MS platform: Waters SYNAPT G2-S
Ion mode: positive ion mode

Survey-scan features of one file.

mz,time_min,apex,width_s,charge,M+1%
260.889,13.25,2.4e3,7,-,-
114.959,13.25,1.3e3,11,-,-
112.980,13.25,9.6e2,8,-,-
160.965,13.27,3.4e3,9,-,-
137.988,13.27,1.2e3,24,-,-
111.968,13.27,9.7e2,6,-,-
174.991,13.29,7.0e2,4,-,-
258.888,13.30,6.6e2,13,-,-
377.816,13.30,3.5e2,6,-,-
214.918,13.32,8.1e2,16,-,-
194.117,13.32,3.9e2,4,-,-
217.860,13.34,3.9e2,12,-,-
291.895,13.36,3.7e2,8,-,-
231.889,13.36,3.1e2,11,-,-
277.892,13.37,5.3e2,14,-,-
247.892,13.39,3.5e2,15,-,-
159.957,13.41,1.4e3,26,-,-
116.950,13.41,3.9e2,16,-,-
413.267,13.41,3.3e2,8,-,-
112.956,13.42,3.7e2,27,-,-
195.912,13.44,5.6e2,13,-,-
201.888,13.44,4.1e2,10,-,-
117.935,13.44,3.9e2,9,-,-
190.933,13.47,3.5e2,13,-,-
171.149,13.47,3.3e2,12,-,-
258.884,13.49,4.0e2,5,-,-
276.884,13.50,3.1e2,12,-,-
158.962,13.52,3.8e2,23,-,-
173.984,13.56,5.7e2,18,-,-
130.978,13.59,4.9e2,26,-,-
209.938,13.59,3.6e2,23,-,-
116.951,13.61,4.9e2,12,-,-
196.954,13.61,4.0e2,42,-,-
130.966,13.66,3.8e2,24,-,-
102.013,13.66,3.1e2,5,-,-
116.975,13.91,5.5e2,31,-,-
127.039,13.93,3.2e2,14,-,-
136.921,13.98,3.3e2,6,-,-
171.149,14.11,3.2e2,6,-,-
195.914,14.13,3.6e2,13,-,-
116.975,14.25,4.5e2,20,-,-
160.965,14.33,4.1e2,16,-,-
171.149,14.54,3.5e2,9,-,-
